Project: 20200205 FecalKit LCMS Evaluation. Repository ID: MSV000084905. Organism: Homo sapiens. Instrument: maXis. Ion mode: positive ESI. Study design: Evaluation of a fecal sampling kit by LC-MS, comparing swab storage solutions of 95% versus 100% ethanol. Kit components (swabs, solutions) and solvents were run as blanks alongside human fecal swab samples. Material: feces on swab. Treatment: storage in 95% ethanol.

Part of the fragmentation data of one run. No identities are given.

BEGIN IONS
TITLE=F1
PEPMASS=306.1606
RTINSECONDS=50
306.1639 100
289.1063 34
159.0704 23
215.0873 21
136.0489 20
288.1395 20
167.0305 17
201.0858 17
286.9423 17
149.0886 17
82.0329 16
221.0597 16
112.0048 16
287.1393 16
163.0198 15
111.0177 15
110.0434 14
196.0775 14
121.1268 14
163.0735 14
179.0656 14
124.0231 14
186.9365 14
250.1410 14
286.0994 14
144.0584 13
190.0461 13
193.0511 13
END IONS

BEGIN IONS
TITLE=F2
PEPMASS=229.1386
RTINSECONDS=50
229.1386 100
184.1136 66
116.0449 35
86.0662 29
166.1008 27
215.0757 7
185.1176 7
167.1038 4
200.0509 3
194.0975 3
212.1087 3
120.0562 2
87.0701 2
183.1294 2
211.0579 2
148.0879 2
182.0730 2
182.1076 2
138.1071 1
END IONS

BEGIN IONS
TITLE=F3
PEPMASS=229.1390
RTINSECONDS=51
229.1391 100
184.1137 89
116.0442 41
166.1012 35
86.0658 18
215.0760 6
182.1063 6
167.1069 5
185.1166 4
186.0592 3
129.0762 3
117.0465 2
195.1131 2
84.0505 2
164.0847 2
148.0872 2
183.0405 2
212.1159 2
216.0822 2
136.0516 2
149.0882 2
131.0596 2
194.0991 2
211.0892 2
END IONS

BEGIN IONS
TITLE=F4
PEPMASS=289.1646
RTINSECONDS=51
289.1632 100
101.0321 10
154.0636 6
81.0019 5
160.0797 5
129.0765 5
86.0663 5
127.0130 4
231.0727 4
265.9010 4
214.0702 4
122.0366 4
202.0888 4
79.0270 3
271.0867 3
83.0155 3
137.0473 3
162.0885 3
156.0635 3
210.9552 3
229.0175 3
124.0462 3
140.0488 3
138.0680 3
242.1733 3
256.0559 3
144.0753 3
161.0910 3
END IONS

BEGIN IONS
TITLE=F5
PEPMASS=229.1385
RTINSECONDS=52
229.1390 100
184.1137 57
116.0442 55
86.0660 28
166.1019 22
182.1041 6
165.0646 3
114.0391 3
185.1163 3
215.0784 3
212.0612 2
182.0702 2
212.1077 2
145.9068 2
213.1113 2
129.0784 2
120.0615 2
149.0811 2
142.9418 2
167.1051 2
135.0268 2
210.1074 2
90.0256 2
117.0465 2
128.0298 2
194.1007 2
211.0447 2
130.0631 1
END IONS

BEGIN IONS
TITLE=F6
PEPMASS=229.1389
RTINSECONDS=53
229.1383 100
116.0446 63
86.0663 39
184.1135 31
182.1048 8
166.1038 8
215.0733 5
183.1272 3
84.0503 3
156.0608 3
87.0702 2
167.0195 2
212.1140 2
114.0386 2
183.0522 2
182.0705 2
211.0444 2
143.0604 2
117.0489 2
148.0650 2
120.0571 1
140.0649 1
164.0898 1
210.0657 1
227.1065 1
219.0483 1
139.0967 1
185.1152 1
END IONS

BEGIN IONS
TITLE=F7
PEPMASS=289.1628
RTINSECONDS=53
289.1639 100
101.0312 14
271.0673 6
86.0649 5
198.0384 4
131.0574 4
137.0357 3
185.0538 3
214.0645 3
81.0019 3
162.0332 3
271.0967 3
133.0241 3
272.0936 3
287.1413 3
196.0909 3
123.0193 2
149.0143 2
282.1254 2
189.1010 2
97.0476 2
159.0499 2
224.8131 2
272.0510 2
163.0591 2
246.0663 2
124.9700 2
177.0308 2
END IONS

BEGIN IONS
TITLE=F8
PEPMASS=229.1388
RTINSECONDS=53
229.1399 100
116.0444 86
86.0658 33
184.1139 24
166.1030 8
117.0485 4
84.0476 3
132.0777 3
186.9325 3
212.1119 2
182.0760 2
114.0415 2
152.0584 2
183.1015 2
177.0391 2
185.1451 2
185.1149 2
211.0060 2
211.0476 2
END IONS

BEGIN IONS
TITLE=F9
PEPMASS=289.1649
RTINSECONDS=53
289.1635 100
100.0470 7
159.0545 6
101.0318 5
273.1193 5
214.0728 5
84.0510 4
144.0744 3
271.0621 3
118.0594 3
261.0662 3
270.0905 3
184.9926 3
273.0919 3
244.1072 2
212.0924 2
132.0783 2
208.0353 2
147.0181 2
102.0339 2
178.9832 2
245.0945 2
203.0584 2
273.0300 2
197.0531 2
181.0752 2
184.0571 2
252.0493 2
END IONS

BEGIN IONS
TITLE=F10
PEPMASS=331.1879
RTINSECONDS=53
213.1421 100
186.1039 51
185.1447 32
214.1008 32
86.0649 29
329.1505 24
184.0710 19
314.1919 19
117.0452 18
297.1328 18
187.0517 18
201.0850 17
200.0805 16
295.0917 16
314.1703 16
127.0617 16
242.1362 16
194.2465 15
202.1077 15
329.1991 15
129.0370 14
185.0435 14
219.1187 14
243.1199 14
287.1414 14
267.0747 14
283.0669 14
209.0586 13
END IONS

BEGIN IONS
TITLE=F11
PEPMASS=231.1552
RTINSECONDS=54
231.1543 100
86.0655 40
184.1157 24
132.0784 22
117.0490 18
185.1465 13
116.0467 12
87.0684 9
166.0993 7
185.1167 6
114.0407 5
168.1162 4
148.0826 4
156.0809 4
173.1210 4
209.9752 4
227.9700 3
221.0580 3
154.0061 3
187.0157 3
194.9604 3
200.0559 3
85.0521 3
188.1248 3
97.9618 3
180.0793 3
186.1075 3
203.0529 3
END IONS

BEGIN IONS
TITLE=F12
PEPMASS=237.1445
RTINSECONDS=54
237.1435 100
192.0459 21
138.0316 21
146.0359 16
83.0183 16
137.0820 15
213.9068 12
197.0477 11
142.0293 10
221.0783 10
84.0504 10
130.0616 9
101.0313 8
145.0427 8
190.0813 8
127.0627 8
189.0129 8
152.0407 7
149.0417 7
194.0786 7
88.9006 7
144.0530 7
175.0945 7
212.1655 7
110.0461 6
148.0499 6
151.1048 6
160.0592 6
END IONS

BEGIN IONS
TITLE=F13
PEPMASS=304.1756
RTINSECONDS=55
187.0871 100
159.0920 83
158.0933 41
213.1457 38
86.0652 35
302.1312 26
160.1007 26
129.0774 25
189.1045 25
185.1417 23
286.0880 23
274.0444 22
263.0408 20
252.0461 20
285.1617 18
277.0697 16
286.1159 16
171.0111 16
302.1675 16
84.0543 16
185.0535 16
200.0437 14
258.0895 14
147.0883 14
261.1044 13
110.0433 13
146.0664 13
190.1075 13
END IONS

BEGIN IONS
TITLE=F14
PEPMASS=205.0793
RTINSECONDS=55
188.0517 100
146.0370 31
205.0784 12
118.0391 12
189.0573 9
170.0399 7
132.0561 7
159.0700 6
144.0583 5
143.0505 4
115.0268 3
147.0408 2
145.0596 2
END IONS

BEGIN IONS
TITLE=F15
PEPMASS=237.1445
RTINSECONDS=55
237.1440 100
142.0270 22
137.0846 14
114.0323 10
192.0445 8
101.0311 7
122.0596 5
219.0955 5
148.0512 4
130.0387 4
215.0604 4
85.0336 4
118.0619 4
110.0309 3
209.0392 3
162.9957 3
205.0831 3
147.0563 3
150.8757 3
84.9987 3
135.0557 3
199.1160 3
83.0186 3
96.0157 3
220.0721 3
129.0718 3
170.0314 3
190.0788 3
END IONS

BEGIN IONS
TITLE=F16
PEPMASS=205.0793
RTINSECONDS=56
188.0513 100
146.0374 41
205.0782 11
144.0574 11
118.0383 11
189.0555 10
159.0707 6
170.0406 5
143.0487 4
132.0558 4
147.0413 3
130.0391 2
END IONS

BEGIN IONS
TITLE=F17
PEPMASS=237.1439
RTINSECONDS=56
237.1446 100
137.0830 22
142.0257 20
170.0256 13
101.0298 13
114.0278 12
192.0447 10
83.0190 8
84.0128 8
166.0638 6
192.0781 6
138.0316 5
107.0216 4
118.0602 4
151.1022 4
213.8995 4
212.0146 4
218.0650 4
164.0451 4
221.0824 4
112.0452 4
81.0035 3
152.9977 3
177.0383 3
194.0585 3
143.0310 3
160.0106 3
167.0564 3
END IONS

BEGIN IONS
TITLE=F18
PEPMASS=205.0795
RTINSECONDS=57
188.0514 100
146.0368 34
205.0795 11
118.0383 9
189.0545 8
144.0570 7
159.0699 7
132.0563 6
147.0400 4
143.0488 3
170.0391 2
142.0413 2
END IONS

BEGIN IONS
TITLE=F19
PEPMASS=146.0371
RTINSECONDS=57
146.0386 100
118.0389 86
103.9803 16
121.9930 14
117.0320 14
123.9902 12
130.0130 7
129.0757 7
141.0060 7
129.0395 7
84.9287 6
133.9868 6
END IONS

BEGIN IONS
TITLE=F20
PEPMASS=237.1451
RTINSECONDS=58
237.1438 100
142.0278 41
166.0650 33
137.0836 18
120.0550 15
192.0460 8
114.0268 7
179.1053 6
193.0312 6
170.0229 5
217.0271 4
227.0822 4
194.9782 4
132.9723 4
153.0488 3
193.1173 3
123.9953 3
185.1101 3
130.0375 3
191.0161 3
163.0880 3
183.0843 3
198.0940 3
219.0715 3
234.9238 3
191.1060 3
146.0369 3
161.0946 3
END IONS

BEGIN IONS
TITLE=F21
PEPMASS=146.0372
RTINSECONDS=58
146.0372 100
118.0391 49
121.9922 13
123.9891 9
144.0558 6
128.1173 6
124.0510 6
86.0650 5
117.0248 5
113.0010 5
100.0493 4
103.9852 4
115.0215 3
END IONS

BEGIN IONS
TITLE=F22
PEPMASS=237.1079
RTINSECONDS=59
166.0635 100
137.0829 78
142.0285 71
120.0580 41
114.0286 41
237.1067 32
179.1010 19
118.0598 17
108.0179 17
84.9286 16
101.0304 15
129.0742 14
192.0460 14
213.9045 13
192.0208 12
170.0251 11
158.9797 11
164.0508 10
164.1001 10
124.9987 9
191.0499 9
148.0932 9
178.1000 9
193.0936 9
124.0134 9
142.0047 9
167.0635 9
176.9669 8
END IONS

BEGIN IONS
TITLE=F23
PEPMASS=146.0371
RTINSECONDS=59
146.0379 100
118.0384 77
123.9888 12
133.0532 12
134.9971 10
123.0017 10
130.0633 9
105.9751 8
131.9984 7
103.9812 7
117.0316 7
86.0640 6
119.0439 6
84.0121 6
114.0293 5
END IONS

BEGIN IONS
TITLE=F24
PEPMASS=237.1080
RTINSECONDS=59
166.0656 100
142.0245 20
120.0556 20
137.0833 20
237.1045 16
164.0497 7
167.0693 6
162.0462 6
121.0594 5
114.0312 5
146.0623 5
221.0274 4
193.0260 4
165.0457 4
83.0194 4
102.9938 4
130.0794 3
188.0663 3
214.0865 3
84.0125 3
160.9545 3
192.0421 3
121.0359 3
200.0704 3
221.1033 3
135.0110 3
155.0972 3
164.1076 3
END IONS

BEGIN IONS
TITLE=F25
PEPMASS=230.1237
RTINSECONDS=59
230.1230 100
86.0658 66
184.1139 56
116.0436 51
166.1014 15
185.1151 9
87.0714 5
129.0789 5
185.1508 3
183.1117 2
118.0591 2
117.0476 2
148.0918 2
212.0184 2
182.1037 2
121.0729 1
208.9943 1
221.0489 1
END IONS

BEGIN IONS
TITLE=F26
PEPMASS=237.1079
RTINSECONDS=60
166.0642 100
237.1079 66
120.0545 54
137.0837 32
142.0275 22
218.0723 19
83.0173 15
219.0664 11
149.0369 10
191.0971 10
121.0510 9
219.1320 7
89.0305 7
178.0629 7
179.0104 7
161.0943 6
112.0116 6
163.1000 6
114.0280 6
169.0417 6
208.0773 6
108.8976 5
218.0318 5
139.0393 5
86.9950 5
220.0574 5
101.0303 5
182.0701 5
END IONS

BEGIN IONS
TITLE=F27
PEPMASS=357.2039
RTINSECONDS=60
339.1937 100
209.0739 44
355.1812 43
340.1917 41
245.0956 37
132.0802 34
355.1562 32
86.0650 26
229.1368 22
355.1187 22
355.2165 22
115.0246 21
341.1766 20
227.0831 20
328.1182 19
283.1292 18
230.0836 17
326.1562 17
183.1077 17
267.0026 17
312.1878 17
181.0771 16
164.0568 16
165.0367 16
240.9589 16
261.0520 16
202.0635 15
206.9807 15
END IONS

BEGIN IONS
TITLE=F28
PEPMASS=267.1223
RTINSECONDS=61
120.0536 100
166.0676 46
221.1115 32
165.0780 26
121.0602 24
175.0512 22
149.0372 21
180.9249 19
244.1163 19
178.0722 18
189.0506 18
247.0925 17
258.0363 16
231.0468 16
228.1093 15
237.0138 15
167.0583 15
219.9319 15
111.0219 15
254.0198 15
137.9976 14
229.0658 14
251.1225 14
254.0410 14
96.0137 13
224.1306 13
193.1176 13
86.0291 13
END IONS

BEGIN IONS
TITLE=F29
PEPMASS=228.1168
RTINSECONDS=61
116.0441 100
228.1192 86
86.0658 62
184.1138 34
166.1012 10
117.0462 10
126.0382 6
158.0924 6
212.0216 6
140.0573 6
138.1078 6
183.1095 5
182.1085 5
225.0603 5
210.0979 5
208.9845 4
176.0894 4
208.1118 4
123.0155 4
169.0994 4
188.0067 3
194.0334 3
176.9704 3
122.0709 3
138.0758 3
223.0313 3
110.0423 3
142.0718 3
END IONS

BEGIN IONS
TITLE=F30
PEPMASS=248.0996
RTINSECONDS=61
248.0999 100
215.0632 19
230.0892 14
217.0769 7
202.0539 5
230.0536 5
216.0638 4
212.0717 4
214.0482 4
195.1118 3
130.0274 3
84.0129 3
158.9571 3
225.9741 3
153.0707 3
123.0686 3
153.0332 3
124.0486 3
144.9967 3
128.0208 3
156.0571 3
181.0571 3
140.0081 2
184.9538 2
201.0283 2
124.0658 2
149.0877 2
204.0624 2
END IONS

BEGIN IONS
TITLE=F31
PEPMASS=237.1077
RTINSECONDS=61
166.0651 100
120.0540 83
237.1080 54
218.0774 47
142.0267 31
200.0665 19
191.0947 17
167.0722 15
185.0917 12
137.0813 12
115.0126 11
121.0573 11
179.0972 11
123.0211 10
162.0438 10
147.0193 10
183.0467 10
111.0208 10
195.8938 9
221.0231 8
102.0376 8
86.0648 7
83.0182 7
114.0066 7
150.0427 7
229.0475 7
143.0498 7
167.9998 7
END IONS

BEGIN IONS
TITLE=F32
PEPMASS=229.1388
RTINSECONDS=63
116.0441 100
229.1392 92
86.0659 52
186.9379 3
117.0522 3
182.1093 2
END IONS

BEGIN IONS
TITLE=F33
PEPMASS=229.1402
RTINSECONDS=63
229.1395 100
116.0442 90
86.0654 45
117.0484 10
184.1133 4
166.1031 3
163.9198 2
88.0085 2
182.1090 2
END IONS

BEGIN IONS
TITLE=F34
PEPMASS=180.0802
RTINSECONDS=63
124.0246 100
180.0791 83
142.0405 5
129.0763 4
107.0574 4
81.0397 4
96.0285 4
123.9911 4
105.9951 4
139.9350 3
117.0456 3
177.0805 3
84.0513 3
105.0300 3
178.0999 3
134.0708 3
139.0150 3
147.0974 3
144.0563 3
125.0329 3
135.0315 2
136.0860 2
137.0618 2
138.0615 2
176.0453 2
163.0322 2
102.9918 2
132.9799 2
END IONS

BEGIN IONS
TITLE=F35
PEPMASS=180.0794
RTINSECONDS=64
180.0805 100
124.0250 35
135.0314 5
142.0371 4
133.0052 4
134.0691 3
177.0410 3
160.0251 3
164.0694 3
144.0069 3
132.9902 3
126.9764 2
126.0004 2
111.0512 2
117.0410 2
91.0264 2
141.9359 2
137.0806 2
151.0472 2
122.8876 2
137.0551 2
163.0418 2
147.0906 2
148.0523 2
168.0320 2
160.9663 2
95.9440 2
129.0770 2
END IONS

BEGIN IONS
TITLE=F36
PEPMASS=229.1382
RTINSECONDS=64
116.0442 100
229.1389 66
86.0661 40
87.0699 2
223.9842 2
129.0776 2
END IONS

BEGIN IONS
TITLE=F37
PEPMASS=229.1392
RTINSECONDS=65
116.0440 100
229.1390 80
86.0661 44
117.0462 5
210.0965 3
141.9356 2
END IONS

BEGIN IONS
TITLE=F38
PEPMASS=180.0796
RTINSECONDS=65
180.0805 100
124.0236 24
107.0343 7
141.9382 5
139.9362 5
144.9823 4
102.9393 4
130.9901 4
152.9300 4
95.9409 4
83.0223 4
116.9044 4
163.0217 4
117.0098 3
125.0290 3
84.0494 3
149.0646 3
145.1313 3
101.0806 3
113.9328 3
123.0456 2
END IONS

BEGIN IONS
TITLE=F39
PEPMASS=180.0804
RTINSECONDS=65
180.0809 100
124.0246 10
128.9279 3
138.0050 3
150.9961 3
137.0356 3
132.0078 3
119.0043 2
160.9789 2
112.0458 2
156.9539 2
151.0481 2
143.0845 2
139.9373 2
176.9523 2
84.9302 2
95.9774 2
134.9702 2
138.9340 2
170.0222 2
110.0657 1
111.9432 1
129.0106 1
163.0188 1
123.0137 1
157.9544 1
152.0532 1
END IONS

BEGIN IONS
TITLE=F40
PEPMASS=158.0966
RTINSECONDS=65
140.0836 100
158.0948 71
112.0847 34
84.0157 8
127.0404 7
116.9443 6
97.9392 6
128.9259 6
115.9431 6
129.0467 5
84.0485 5
106.9650 4
116.0818 4
102.9907 4
117.9112 3
85.0518 3
END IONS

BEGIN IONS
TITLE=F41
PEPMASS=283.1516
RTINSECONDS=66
283.1528 100
183.0927 20
83.0321 7
176.0858 6
101.0271 5
130.0434 4
204.0866 4
175.0157 4
181.0859 4
181.1070 4
141.0569 4
218.0616 4
265.1055 4
184.0990 3
136.0712 3
257.2366 3
258.1206 3
265.0542 3
267.1239 3
135.0920 3
167.0371 3
236.1248 3
164.0307 3
198.8908 3
227.0386 3
229.0814 3
167.0692 3
194.0106 3
END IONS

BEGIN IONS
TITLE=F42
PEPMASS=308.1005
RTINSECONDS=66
308.0984 100
205.0347 16
84.0492 15
291.1175 14
166.0679 14
120.0541 14
139.0447 13
143.0072 12
130.9776 11
260.0741 11
211.1006 11
288.0890 11
219.1367 10
263.0721 10
170.0953 9
189.0312 9
230.0660 9
190.0999 9
303.9055 9
95.0180 8
135.0270 8
147.0232 8
162.0291 8
262.8407 8
128.9373 8
237.8694 8
185.0907 8
86.0661 8
END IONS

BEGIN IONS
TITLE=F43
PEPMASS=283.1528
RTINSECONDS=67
283.1534 100
183.0936 11
101.0297 5
176.0875 5
218.0648 4
265.1003 3
281.1415 3
256.9727 3
103.0139 2
267.1165 2
197.0361 2
223.0915 2
268.1104 2
162.0443 2
202.0706 2
267.7871 2
239.1234 2
258.9163 2
261.0458 2
89.0316 2
239.0916 2
135.0786 2
148.0896 2
196.0526 2
130.1164 2
158.0805 2
229.1340 2
243.0396 2
END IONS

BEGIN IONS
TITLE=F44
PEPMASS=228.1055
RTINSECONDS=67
116.0442 100
210.0964 44
86.0662 36
228.1083 12
211.0976 9
117.0463 5
168.0805 5
182.0969 5
138.0679 3
164.0885 3
192.0828 3
140.0823 3
101.0323 3
128.0462 2
END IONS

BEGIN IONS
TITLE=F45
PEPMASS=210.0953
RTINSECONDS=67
210.0949 100
126.9855 18
111.0652 16
190.0181 13
204.9528 11
142.9964 11
166.0648 11
170.1010 11
179.0992 11
140.0352 10
151.0481 10
183.1090 10
185.0328 10
192.0814 10
192.0945 9
148.0504 9
112.0637 9
168.0566 9
105.0059 9
101.0278 9
132.0209 9
109.0237 8
105.0434 8
79.0216 8
112.0465 8
208.1188 8
172.9953 8
140.9625 7
END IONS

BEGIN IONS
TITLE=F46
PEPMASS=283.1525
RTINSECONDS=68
283.1538 100
183.0937 17
86.0657 4
114.0274 3
179.0207 3
223.2114 3
84.9284 3
240.1171 3
243.0391 3
267.1178 2
111.0049 2
197.0297 2
111.0581 2
181.0580 2
171.0763 2
281.1754 2
211.0546 2
116.0419 2
190.1158 2
231.0872 2
140.0543 2
172.0119 2
176.0861 2
177.0392 2
237.1473 2
171.0363 2
194.0974 2
251.1339 2
END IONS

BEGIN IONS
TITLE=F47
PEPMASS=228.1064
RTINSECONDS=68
116.0441 100
210.0946 69
86.0659 30
228.1095 14
168.0802 7
211.0991 6
192.0826 6
164.0891 5
140.0813 4
100.0479 3
186.9413 3
182.0968 3
111.0191 3
101.0316 3
END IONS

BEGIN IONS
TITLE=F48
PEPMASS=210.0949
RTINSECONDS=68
210.0954 100
111.0669 23
192.0839 19
146.0738 17
185.0962 15
124.0516 14
168.0539 14
188.0908 13
133.0612 13
140.9313 13
108.0162 12
169.0793 12
186.0267 12
187.0525 12
80.9139 12
189.0497 12
126.0423 11
124.0839 11
166.0634 11
167.0707 11
193.9654 11
87.0153 11
123.0501 11
154.0629 11
168.9358 11
174.0634 11
95.0586 10
120.0489 10
END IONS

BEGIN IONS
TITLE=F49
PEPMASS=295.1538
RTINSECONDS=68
86.0663 100
295.1564 59
120.0551 34
277.1092 25
182.0617 16
149.0816 13
136.0506 10
247.0878 9
231.0944 9
90.9478 8
101.0336 8
182.1087 7
84.0255 6
234.0611 6
250.1083 6
126.9846 6
167.0635 6
267.1240 6
141.0211 6
156.0613 6
259.0893 6
293.1579 6
121.0585 5
180.0653 5
195.0549 5
152.0413 5
225.7786 5
205.0764 5
END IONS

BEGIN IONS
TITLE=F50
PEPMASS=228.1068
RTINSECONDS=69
116.0440 100
210.0956 80
86.0657 38
228.1080 26
211.0971 12
164.0853 8
182.0958 6
140.0848 6
168.0806 4
128.0478 4
192.0862 4
101.0331 4
117.0482 3
154.0631 3
127.0382 3
186.9360 3
193.0845 2
147.0171 2
152.0491 2
126.0327 2
124.0481 2
112.0634 2
END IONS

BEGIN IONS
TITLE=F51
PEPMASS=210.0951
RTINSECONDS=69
210.0970 100
192.0830 22
164.0845 19
160.0198 14
126.0665 13
149.0326 13
193.0118 13
193.0856 13
147.0194 12
103.0076 12
199.9778 11
153.9979 11
208.0886 11
125.0333 11
98.9511 10
97.9292 10
151.0742 10
123.0168 9
137.0571 9
168.0809 9
110.0300 9
182.1010 9
138.1003 9
148.0521 9
177.8944 9
187.9439 9
165.0953 8
187.0200 8
END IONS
